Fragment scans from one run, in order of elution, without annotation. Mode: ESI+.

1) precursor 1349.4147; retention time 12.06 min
| m/z | rel. int. |
|---|---|
| 687.7774 | 11 |
| 686.7712 | 43 |
| 685.7681 | 100 |
| 567.1771 | 3 |
| 431.1324 | 4 |

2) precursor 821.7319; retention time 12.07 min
| m/z | rel. int. |
|---|---|
| 820.1346 | 7 |
| 819.0255 | 10 |
| 818.9641 | 7 |
| 737.6638 | 8 |
| 726.8201 | 14 |
| 704.2247 | 8 |
| 691.9988 | 7 |
| 688.9604 | 8 |
| 687.7747 | 42 |
| 687.4672 | 8 |
| 686.7656 | 69 |
| 685.7668 | 100 |
| 683.7568 | 9 |
| 658.8927 | 9 |
| 649.7292 | 7 |
| 604.5563 | 7 |
| 570.7112 | 8 |
| 540.4843 | 7 |
| 516.1586 | 8 |
| 487.5382 | 9 |
| 487.4899 | 9 |
| 486.0980 | 8 |
| 447.2235 | 9 |
| 428.4555 | 8 |
| 421.3992 | 8 |
| 406.8719 | 8 |
| 405.1275 | 7 |
| 343.3183 | 7 |
| 227.0609 | 21 |
| 176.0330 | 8 |
| 162.2055 | 16 |
| 161.1883 | 10 |
| 159.0467 | 10 |
| 157.1615 | 15 |
| 143.1601 | 11 |
| 105.1193 | 7 |

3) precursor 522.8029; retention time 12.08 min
| m/z | rel. int. |
|---|---|
| 520.8315 | 100 |
| 520.6440 | 63 |
| 520.6122 | 85 |
| 520.0952 | 55 |
| 519.8294 | 62 |
| 519.0485 | 38 |
| 492.7899 | 63 |
| 486.4923 | 92 |
| 486.3475 | 83 |
| 483.5819 | 66 |
| 469.4627 | 60 |
| 464.7442 | 55 |
| 455.5272 | 62 |
| 453.3931 | 57 |
| 401.4859 | 71 |
| 385.3337 | 63 |
| 355.2797 | 68 |
| 319.0198 | 55 |
| 311.3597 | 69 |
| 281.1928 | 65 |
| 261.2679 | 78 |
| 251.2454 | 54 |
| 239.2685 | 74 |
| 227.0632 | 68 |
| 219.2137 | 78 |
| 197.2512 | 86 |

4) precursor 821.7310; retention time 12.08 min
| m/z | rel. int. |
|---|---|
| 819.8867 | 8 |
| 818.9756 | 7 |
| 801.9965 | 6 |
| 752.8483 | 6 |
| 745.9998 | 7 |
| 726.8112 | 7 |
| 716.8895 | 7 |
| 688.7871 | 10 |
| 687.7747 | 8 |
| 686.7655 | 32 |
| 686.2092 | 7 |
| 685.7652 | 100 |
| 622.2407 | 8 |
| 555.1707 | 7 |
| 413.4251 | 7 |
| 388.7797 | 8 |
| 367.3623 | 8 |
| 364.3778 | 8 |
| 360.9138 | 6 |
| 329.3901 | 7 |
| 266.0964 | 7 |
| 244.0609 | 7 |
| 237.1674 | 8 |
| 228.0684 | 7 |
| 227.0580 | 22 |
| 223.2454 | 7 |
| 219.0340 | 8 |
| 213.2437 | 6 |
| 207.2014 | 9 |
| 203.2214 | 6 |
| 199.1312 | 8 |
| 185.1848 | 7 |
| 162.2023 | 14 |
| 159.1735 | 8 |
| 159.0616 | 7 |
| 157.0649 | 9 |

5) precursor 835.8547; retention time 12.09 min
| m/z | rel. int. |
|---|---|
| 834.0037 | 7 |
| 813.5809 | 4 |
| 771.2860 | 4 |
| 771.2209 | 6 |
| 731.9209 | 4 |
| 703.2050 | 11 |
| 686.7600 | 4 |
| 685.7730 | 5 |
| 665.7911 | 4 |
| 635.1888 | 8 |
| 587.7330 | 4 |
| 585.7084 | 4 |
| 567.1581 | 11 |
| 529.5598 | 4 |
| 507.5444 | 4 |
| 505.5511 | 4 |
| 431.1210 | 12 |
| 368.1142 | 5 |
| 364.1005 | 4 |
| 363.0985 | 12 |
| 350.0919 | 4 |
| 292.3410 | 6 |
| 269.0880 | 4 |
| 227.0594 | 41 |
| 199.0722 | 4 |
| 176.2110 | 7 |
| 174.2116 | 7 |
| 174.1644 | 15 |
| 173.1609 | 100 |
| 171.1452 | 4 |
| 170.1002 | 4 |
| 166.2058 | 4 |
| 160.1251 | 4 |
| 159.0432 | 13 |
| 135.0624 | 4 |
| 112.1269 | 4 |

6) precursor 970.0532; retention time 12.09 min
| m/z | rel. int. |
|---|---|
| 968.1505 | 16 |
| 903.5424 | 11 |
| 873.3017 | 9 |
| 839.7534 | 9 |
| 839.2350 | 21 |
| 771.2180 | 10 |
| 731.9120 | 9 |
| 703.2004 | 22 |
| 687.7865 | 12 |
| 686.7727 | 69 |
| 685.7652 | 100 |
| 659.5153 | 9 |
| 567.1501 | 14 |
| 465.1132 | 9 |
| 431.1189 | 8 |
| 363.0996 | 31 |
| 313.3599 | 12 |
| 313.2379 | 9 |
| 310.2813 | 16 |
| 308.3732 | 11 |
| 307.3708 | 89 |
| 307.3351 | 13 |
| 307.2803 | 8 |
| 306.3228 | 12 |
| 306.2641 | 11 |
| 305.3184 | 29 |
| 304.3410 | 8 |
| 303.2877 | 10 |
| 303.2481 | 15 |
| 301.2692 | 9 |
| 295.0833 | 15 |
| 271.1224 | 10 |
| 266.0815 | 9 |
| 250.2244 | 9 |
| 227.0596 | 26 |
| 189.2312 | 9 |

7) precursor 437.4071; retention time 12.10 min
| m/z | rel. int. |
|---|---|
| 435.5041 | 81 |
| 435.4230 | 75 |
| 434.4989 | 100 |
| 375.3424 | 75 |
| 372.3430 | 48 |
| 322.0200 | 83 |
| 267.0898 | 87 |
| 266.0911 | 85 |
| 149.0969 | 96 |

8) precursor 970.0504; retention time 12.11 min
| m/z | rel. int. |
|---|---|
| 968.1379 | 9 |
| 922.4527 | 8 |
| 907.2867 | 10 |
| 899.1218 | 9 |
| 839.2542 | 12 |
| 797.9698 | 8 |
| 703.2000 | 7 |
| 687.7758 | 8 |
| 686.7682 | 32 |
| 685.7637 | 100 |
| 672.8125 | 8 |
| 671.2699 | 8 |
| 668.8331 | 10 |
| 652.7132 | 9 |
| 635.1929 | 8 |
| 634.7826 | 8 |
| 589.7212 | 8 |
| 499.1578 | 9 |
| 431.1233 | 11 |
| 423.0826 | 7 |
| 363.1008 | 19 |
| 330.0977 | 10 |
| 319.3177 | 9 |
| 308.3800 | 12 |
| 307.3720 | 67 |
| 305.3166 | 23 |
| 301.2740 | 8 |
| 301.1718 | 9 |
| 288.2746 | 8 |
| 264.2772 | 8 |
| 228.0641 | 7 |
| 227.0611 | 38 |
| 217.0293 | 9 |
| 208.0583 | 7 |
| 203.1642 | 8 |
| 159.0423 | 7 |

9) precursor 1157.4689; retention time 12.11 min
| m/z | rel. int. |
|---|---|
| 1101.3672 | 8 |
| 917.9851 | 11 |
| 856.2338 | 7 |
| 827.8727 | 6 |
| 827.3403 | 6 |
| 826.7851 | 7 |
| 782.9739 | 8 |
| 686.7702 | 10 |
| 685.7687 | 9 |
| 623.3419 | 7 |
| 593.5164 | 8 |
| 584.1763 | 9 |
| 567.1605 | 10 |
| 520.5383 | 7 |
| 515.4922 | 8 |
| 499.1845 | 12 |
| 499.1483 | 9 |
| 498.7088 | 7 |
| 496.8070 | 10 |
| 495.8109 | 44 |
| 494.8011 | 100 |
| 475.1753 | 6 |
| 464.5243 | 7 |
| 431.1477 | 6 |
| 431.1131 | 9 |
| 431.0739 | 10 |
| 428.3510 | 8 |
| 380.0922 | 6 |
| 363.0967 | 7 |
| 345.1633 | 6 |
| 313.3252 | 8 |
| 295.0860 | 8 |
| 257.2227 | 9 |
| 228.0581 | 7 |
| 227.0597 | 11 |
| 188.8203 | 6 |

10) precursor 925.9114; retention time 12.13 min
| m/z | rel. int. |
|---|---|
| 924.1283 | 25 |
| 924.0097 | 85 |
| 922.4550 | 37 |
| 922.0052 | 36 |
| 908.9713 | 33 |
| 907.9749 | 29 |
| 661.6110 | 38 |
| 646.5865 | 57 |
| 645.5773 | 100 |
| 631.5514 | 22 |
| 627.5599 | 32 |
| 597.5330 | 36 |
| 593.5771 | 24 |
| 593.5469 | 27 |
| 592.5421 | 31 |
| 591.5373 | 42 |
| 571.5160 | 36 |
| 569.5155 | 30 |
| 543.4880 | 57 |
| 542.4935 | 61 |
| 542.2180 | 27 |
| 541.4889 | 28 |
| 540.5107 | 21 |
| 538.4919 | 60 |
| 537.4846 | 80 |
| 510.4655 | 24 |
| 495.8051 | 23 |
| 494.8070 | 39 |
| 363.1000 | 28 |
| 261.2578 | 57 |
| 259.2409 | 28 |
| 257.2272 | 29 |
| 228.0638 | 37 |
| 227.0646 | 62 |
| 177.1350 | 26 |
| 130.0553 | 21 |

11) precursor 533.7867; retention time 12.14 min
| m/z | rel. int. |
|---|---|
| 531.6910 | 49 |
| 531.6103 | 100 |
| 531.5632 | 35 |
| 530.7327 | 31 |
| 530.5626 | 34 |
| 519.8113 | 33 |
| 494.7294 | 37 |
| 488.0544 | 40 |
| 479.8061 | 31 |
| 470.0562 | 29 |
| 455.5467 | 32 |
| 455.4490 | 30 |
| 431.1129 | 30 |
| 381.3965 | 29 |
| 380.0956 | 35 |
| 366.3089 | 29 |
| 363.0891 | 46 |
| 271.2787 | 37 |
| 266.0852 | 35 |
| 263.3039 | 30 |
| 244.0568 | 29 |
| 235.2405 | 35 |
| 228.0638 | 29 |
| 227.0621 | 85 |
| 207.2063 | 50 |
| 198.0646 | 40 |
| 193.1436 | 34 |
| 181.2081 | 32 |
| 166.1642 | 31 |
| 162.9525 | 32 |
| 160.0464 | 30 |
| 159.0409 | 33 |
| 121.1439 | 33 |

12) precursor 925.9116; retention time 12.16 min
| m/z | rel. int. |
|---|---|
| 924.0154 | 33 |
| 922.4605 | 17 |
| 922.0195 | 31 |
| 908.9752 | 22 |
| 907.9711 | 45 |
| 859.9453 | 17 |
| 646.5856 | 19 |
| 645.5718 | 31 |
| 631.5604 | 21 |
| 629.5763 | 25 |
| 628.5656 | 27 |
| 627.5563 | 41 |
| 614.5554 | 14 |
| 613.5394 | 14 |
| 597.5342 | 36 |
| 595.5212 | 16 |
| 593.5615 | 16 |
| 592.5460 | 25 |
| 570.5395 | 13 |
| 555.4982 | 19 |
| 551.5063 | 36 |
| 543.4929 | 57 |
| 542.4929 | 100 |
| 541.4835 | 32 |
| 540.5118 | 15 |
| 539.4934 | 29 |
| 538.4868 | 25 |
| 537.4860 | 58 |
| 533.4949 | 15 |
| 528.4626 | 23 |
| 527.4614 | 24 |
| 497.4272 | 16 |
| 495.8023 | 27 |
| 494.8047 | 41 |
| 483.4435 | 22 |
| 227.0607 | 21 |

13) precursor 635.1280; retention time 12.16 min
| m/z | rel. int. |
|---|---|
| 633.3688 | 11 |
| 632.9373 | 11 |
| 632.8782 | 10 |
| 632.6528 | 11 |
| 585.8124 | 10 |
| 569.5851 | 21 |
| 499.1426 | 17 |
| 432.1176 | 11 |
| 431.1202 | 57 |
| 390.4240 | 12 |
| 365.7989 | 10 |
| 365.3651 | 9 |
| 364.1183 | 13 |
| 363.1009 | 52 |
| 330.2891 | 13 |
| 299.3059 | 13 |
| 296.0883 | 11 |
| 295.0789 | 10 |
| 275.3324 | 9 |
| 275.2894 | 10 |
| 271.2592 | 10 |
| 261.2606 | 11 |
| 255.2097 | 12 |
| 239.2434 | 13 |
| 229.1258 | 13 |
| 228.2503 | 10 |
| 228.0609 | 20 |
| 227.0600 | 100 |
| 185.9827 | 12 |
| 183.2043 | 12 |
| 159.0410 | 42 |
| 130.0600 | 13 |
| 130.0441 | 10 |
| 125.1680 | 13 |
| 122.1559 | 10 |
| 91.0216 | 10 |

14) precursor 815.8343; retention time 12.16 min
| m/z | rel. int. |
|---|---|
| 814.1221 | 10 |
| 814.0195 | 11 |
| 813.9554 | 8 |
| 813.8715 | 10 |
| 813.0418 | 13 |
| 812.0350 | 10 |
| 795.0764 | 10 |
| 785.9109 | 10 |
| 716.8847 | 8 |
| 715.8961 | 15 |
| 696.8312 | 9 |
| 631.7971 | 8 |
| 611.2073 | 8 |
| 567.1626 | 10 |
| 516.6312 | 8 |
| 460.5262 | 9 |
| 431.1048 | 9 |
| 407.1672 | 8 |
| 389.3394 | 8 |
| 362.4379 | 8 |
| 360.4288 | 8 |
| 343.4090 | 8 |
| 308.3180 | 9 |
| 301.3200 | 10 |
| 291.3269 | 9 |
| 277.2743 | 10 |
| 257.1911 | 8 |
| 244.0601 | 9 |
| 225.1967 | 8 |
| 219.2454 | 8 |
| 209.1361 | 8 |
| 203.2406 | 9 |
| 178.1989 | 9 |
| 175.2278 | 11 |
| 159.0420 | 10 |
| 150.1991 | 100 |

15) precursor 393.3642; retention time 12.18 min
| m/z | rel. int. |
|---|---|
| 391.4529 | 62 |
| 391.3849 | 50 |
| 325.2126 | 77 |
| 227.0628 | 70 |
| 198.0704 | 73 |
| 195.2154 | 93 |
| 159.0612 | 100 |
| 155.1396 | 79 |
| 150.0973 | 82 |
| 121.0432 | 95 |
| 99.0290 | 82 |

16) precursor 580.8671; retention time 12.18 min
| m/z | rel. int. |
|---|---|
| 578.8657 | 51 |
| 537.8322 | 55 |
| 537.7816 | 55 |
| 536.8379 | 59 |
| 523.5438 | 45 |
| 523.0749 | 60 |
| 517.4777 | 45 |
| 511.8086 | 50 |
| 510.8035 | 44 |
| 497.4738 | 45 |
| 493.7912 | 36 |
| 492.7831 | 54 |
| 450.7260 | 38 |
| 448.1249 | 37 |
| 431.1150 | 39 |
| 407.0389 | 40 |
| 372.3984 | 46 |
| 363.1052 | 77 |
| 327.3768 | 37 |
| 322.3620 | 40 |
| 305.1393 | 40 |
| 302.2883 | 38 |
| 295.0859 | 40 |
| 279.3408 | 53 |
| 261.2607 | 45 |
| 244.0581 | 100 |
| 230.2301 | 40 |
| 218.2065 | 50 |
| 214.2673 | 39 |

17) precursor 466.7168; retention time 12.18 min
| m/z | rel. int. |
|---|---|
| 465.0089 | 28 |
| 464.5340 | 100 |
| 464.5010 | 67 |
| 464.4401 | 20 |
| 464.3011 | 34 |
| 464.0054 | 25 |
| 463.5075 | 29 |
| 453.6631 | 34 |
| 435.4524 | 23 |
| 423.5164 | 27 |
| 401.3851 | 25 |
| 383.3405 | 28 |
| 367.3995 | 29 |
| 283.2448 | 39 |
| 266.0892 | 43 |
| 256.7318 | 34 |
| 227.2142 | 27 |
| 227.0606 | 78 |
| 219.1895 | 24 |
| 198.0704 | 35 |
| 173.1581 | 39 |
| 130.0509 | 25 |

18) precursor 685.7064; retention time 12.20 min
| m/z | rel. int. |
|---|---|
| 683.7614 | 100 |
| 683.6761 | 8 |
| 683.2444 | 8 |
| 682.7295 | 8 |
| 664.7886 | 9 |
| 647.1878 | 9 |
| 618.5363 | 10 |
| 604.2997 | 11 |
| 574.7194 | 9 |
| 569.1318 | 9 |
| 560.0994 | 8 |
| 557.5682 | 8 |
| 522.8885 | 9 |
| 449.3836 | 12 |
| 388.4528 | 8 |
| 364.4340 | 9 |
| 361.3970 | 10 |
| 350.0874 | 9 |
| 345.4222 | 8 |
| 321.7906 | 11 |
| 321.3160 | 13 |
| 277.3474 | 9 |
| 271.2037 | 10 |
| 267.3338 | 9 |
| 261.2769 | 9 |
| 257.2565 | 9 |
| 251.2480 | 9 |
| 250.2647 | 8 |
| 236.2605 | 8 |
| 227.0631 | 18 |
| 221.2244 | 9 |
| 215.1948 | 11 |
| 176.0456 | 11 |
| 159.0401 | 15 |
| 133.1262 | 9 |
| 122.9072 | 10 |

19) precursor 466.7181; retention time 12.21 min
| m/z | rel. int. |
|---|---|
| 464.9834 | 54 |
| 464.5406 | 57 |
| 464.4600 | 48 |
| 464.0065 | 79 |
| 301.0509 | 51 |
| 286.1699 | 53 |
| 266.0929 | 100 |
| 227.0585 | 31 |
| 187.1476 | 60 |
| 159.0437 | 60 |
| 129.0226 | 44 |

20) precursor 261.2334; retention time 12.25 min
| m/z | rel. int. |
|---|---|
| 259.2747 | 24 |
| 259.1754 | 100 |
| 247.1384 | 24 |
| 193.1248 | 20 |
| 127.0685 | 20 |

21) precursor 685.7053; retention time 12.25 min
| m/z | rel. int. |
|---|---|
| 684.0626 | 6 |
| 683.7230 | 6 |
| 683.5957 | 100 |
| 652.0472 | 7 |
| 651.0820 | 5 |
| 620.5908 | 5 |
| 614.4753 | 5 |
| 533.6698 | 6 |
| 520.4034 | 5 |
| 517.3527 | 5 |
| 461.0645 | 6 |
| 433.3814 | 7 |
| 408.2393 | 6 |
| 361.3227 | 7 |
| 359.3039 | 5 |
| 352.4193 | 6 |
| 306.2346 | 5 |
| 301.2509 | 5 |
| 291.2228 | 8 |
| 277.2472 | 6 |
| 276.2305 | 6 |
| 275.2281 | 7 |
| 251.2251 | 5 |
| 237.2015 | 6 |
| 237.1677 | 8 |
| 235.2562 | 6 |
| 235.1881 | 7 |
| 233.2096 | 6 |
| 227.0044 | 9 |
| 199.2146 | 5 |
| 175.1487 | 6 |
| 170.0638 | 5 |
| 160.0030 | 6 |
| 159.0002 | 5 |
| 150.1616 | 8 |
| 67.8818 | 5 |

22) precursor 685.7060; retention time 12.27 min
| m/z | rel. int. |
|---|---|
| 683.5963 | 100 |
| 683.3016 | 5 |
| 682.7576 | 7 |
| 622.0231 | 6 |
| 621.5644 | 7 |
| 570.0141 | 6 |
| 549.3666 | 5 |
| 521.1381 | 6 |
| 494.6879 | 9 |
| 485.4164 | 6 |
| 483.9269 | 6 |
| 481.3825 | 6 |
| 460.0729 | 7 |
| 435.3308 | 6 |
| 431.0186 | 5 |
| 411.4766 | 7 |
| 380.0060 | 8 |
| 363.3393 | 5 |
| 359.3013 | 6 |
| 337.2468 | 6 |
| 301.7859 | 6 |
| 292.2317 | 5 |
| 291.2309 | 7 |
| 280.9535 | 5 |
| 280.0761 | 5 |
| 271.1407 | 6 |
| 262.1597 | 6 |
| 257.2117 | 5 |
| 235.1808 | 7 |
| 227.0065 | 18 |
| 194.1296 | 5 |
| 188.0505 | 5 |
| 175.9948 | 5 |
| 162.1013 | 6 |
| 159.0049 | 5 |
| 150.1611 | 6 |

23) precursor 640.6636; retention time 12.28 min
| m/z | rel. int. |
|---|---|
| 640.6708 | 47 |
| 638.8380 | 62 |
| 638.7635 | 61 |
| 637.5565 | 81 |
| 603.5412 | 55 |
| 598.6332 | 49 |
| 584.0004 | 43 |
| 576.3600 | 51 |
| 573.3018 | 44 |
| 569.4554 | 51 |
| 552.7487 | 48 |
| 549.3992 | 56 |
| 541.3874 | 46 |
| 535.6520 | 46 |
| 520.6956 | 44 |
| 516.4108 | 58 |
| 510.7331 | 52 |
| 467.0265 | 49 |
| 417.4115 | 55 |
| 387.3627 | 44 |
| 363.0056 | 47 |
| 311.3686 | 49 |
| 305.2493 | 57 |
| 301.0570 | 48 |
| 293.9487 | 42 |
| 283.3283 | 83 |
| 266.0306 | 57 |
| 233.1758 | 44 |
| 232.9449 | 45 |
| 231.1080 | 44 |
| 227.0074 | 100 |
| 225.1570 | 43 |
| 222.1601 | 42 |
| 153.1948 | 59 |
| 150.1656 | 54 |
| 130.0239 | 73 |

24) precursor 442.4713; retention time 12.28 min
| m/z | rel. int. |
|---|---|
| 442.4671 | 81 |
| 440.3446 | 59 |
| 439.4876 | 58 |
| 425.3155 | 70 |
| 397.3587 | 91 |
| 378.1941 | 73 |
| 373.0993 | 61 |
| 372.2541 | 69 |
| 371.2503 | 88 |
| 317.2591 | 67 |
| 315.2632 | 69 |
| 315.2331 | 44 |
| 313.8796 | 70 |
| 295.2596 | 84 |
| 275.1830 | 64 |
| 271.2130 | 100 |
| 239.0404 | 55 |
| 227.0157 | 81 |
| 221.1705 | 66 |
| 217.1684 | 91 |
| 130.0193 | 67 |
| 99.0049 | 78 |

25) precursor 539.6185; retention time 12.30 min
| m/z | rel. int. |
|---|---|
| 537.7039 | 30 |
| 537.4645 | 9 |
| 537.3887 | 5 |
| 536.7066 | 18 |
| 507.9219 | 5 |
| 492.6689 | 5 |
| 459.0516 | 3 |
| 402.0243 | 5 |
| 379.2757 | 3 |
| 337.0215 | 3 |
| 328.3102 | 27 |
| 327.3084 | 100 |
| 301.1338 | 3 |
| 271.0419 | 4 |
| 266.0283 | 12 |
| 227.0056 | 5 |
| 201.0044 | 3 |
| 131.0086 | 3 |
| 130.0141 | 4 |
| 125.1224 | 4 |
| 122.1244 | 7 |

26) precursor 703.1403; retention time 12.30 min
| m/z | rel. int. |
|---|---|
| 701.5569 | 27 |
| 700.7115 | 8 |
| 700.6512 | 8 |
| 699.6593 | 15 |
| 663.6050 | 11 |
| 655.7167 | 7 |
| 638.6906 | 7 |
| 632.7112 | 12 |
| 603.5870 | 8 |
| 587.4021 | 7 |
| 570.1821 | 8 |
| 567.0146 | 27 |
| 537.5804 | 8 |
| 519.3831 | 7 |
| 499.0185 | 26 |
| 495.3918 | 14 |
| 435.3394 | 8 |
| 432.0152 | 16 |
| 431.0142 | 100 |
| 406.9411 | 8 |
| 389.1243 | 8 |
| 363.0121 | 36 |
| 351.2999 | 9 |
| 323.1675 | 11 |
| 321.2921 | 8 |
| 311.2946 | 9 |
| 311.1612 | 8 |
| 257.1677 | 7 |
| 247.2732 | 7 |
| 229.0079 | 8 |
| 228.0105 | 15 |
| 227.0051 | 50 |
| 198.0257 | 8 |
| 172.0577 | 8 |
| 160.0031 | 9 |
| 159.0016 | 67 |

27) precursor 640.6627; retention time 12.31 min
| m/z | rel. int. |
|---|---|
| 638.7559 | 69 |
| 638.6315 | 43 |
| 638.5324 | 69 |
| 637.6819 | 38 |
| 637.5744 | 44 |
| 609.0111 | 38 |
| 606.5239 | 43 |
| 570.4543 | 100 |
| 534.7420 | 42 |
| 502.5200 | 37 |
| 475.4687 | 39 |
| 473.5008 | 69 |
| 452.4910 | 63 |
| 435.2647 | 49 |
| 404.0399 | 37 |
| 376.2820 | 53 |
| 371.2499 | 44 |
| 360.3008 | 37 |
| 313.3237 | 52 |
| 311.3681 | 71 |
| 309.3525 | 39 |
| 307.2910 | 40 |
| 291.3016 | 45 |
| 287.3140 | 46 |
| 283.3405 | 43 |
| 266.0250 | 53 |
| 259.1853 | 42 |
| 246.1292 | 42 |
| 232.9516 | 62 |
| 231.0512 | 39 |
| 227.0101 | 98 |
| 195.1458 | 60 |
| 186.1891 | 43 |
| 159.0017 | 47 |
| 127.0664 | 43 |
| 108.1045 | 47 |

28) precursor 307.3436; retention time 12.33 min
| m/z | rel. int. |
|---|---|
| 305.2991 | 7 |
| 305.1560 | 100 |
| 259.1523 | 5 |
| 241.1668 | 4 |
| 240.9042 | 3 |
| 226.9436 | 4 |
| 175.0308 | 5 |

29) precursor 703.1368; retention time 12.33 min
| m/z | rel. int. |
|---|---|
| 701.5937 | 14 |
| 701.3887 | 22 |
| 700.4839 | 10 |
| 700.4155 | 9 |
| 699.4896 | 12 |
| 699.4247 | 14 |
| 663.4359 | 8 |
| 637.5344 | 7 |
| 634.8644 | 8 |
| 633.5132 | 9 |
| 625.9620 | 8 |
| 617.4240 | 8 |
| 566.8871 | 11 |
| 565.4170 | 8 |
| 551.3333 | 8 |
| 498.8987 | 43 |
| 495.2738 | 14 |
| 469.3699 | 8 |
| 433.9373 | 11 |
| 430.9913 | 8 |
| 430.9142 | 79 |
| 373.2036 | 8 |
| 362.9239 | 27 |
| 355.2661 | 9 |
| 284.9771 | 7 |
| 253.0611 | 7 |
| 244.1703 | 9 |
| 238.9564 | 7 |
| 234.1580 | 7 |
| 228.9628 | 7 |
| 226.9498 | 100 |
| 214.0891 | 7 |
| 210.1422 | 8 |
| 197.9784 | 10 |
| 179.0842 | 8 |
| 158.9641 | 29 |

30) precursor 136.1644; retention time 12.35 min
| m/z | rel. int. |
|---|---|
| 134.1029 | 10 |
| 122.0895 | 17 |
| 121.0885 | 100 |
| 120.0807 | 43 |
| 119.9001 | 13 |
| 108.0736 | 9 |
| 107.0752 | 16 |
| 106.0634 | 22 |
| 105.0563 | 12 |
| 80.9667 | 7 |

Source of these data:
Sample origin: Cyanobacteria
Instrument: maXis
Preparation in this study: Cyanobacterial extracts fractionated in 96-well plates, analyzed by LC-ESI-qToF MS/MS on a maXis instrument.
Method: LC-ESI-qToF MS/MS, maXis
Data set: Cyanobacteria
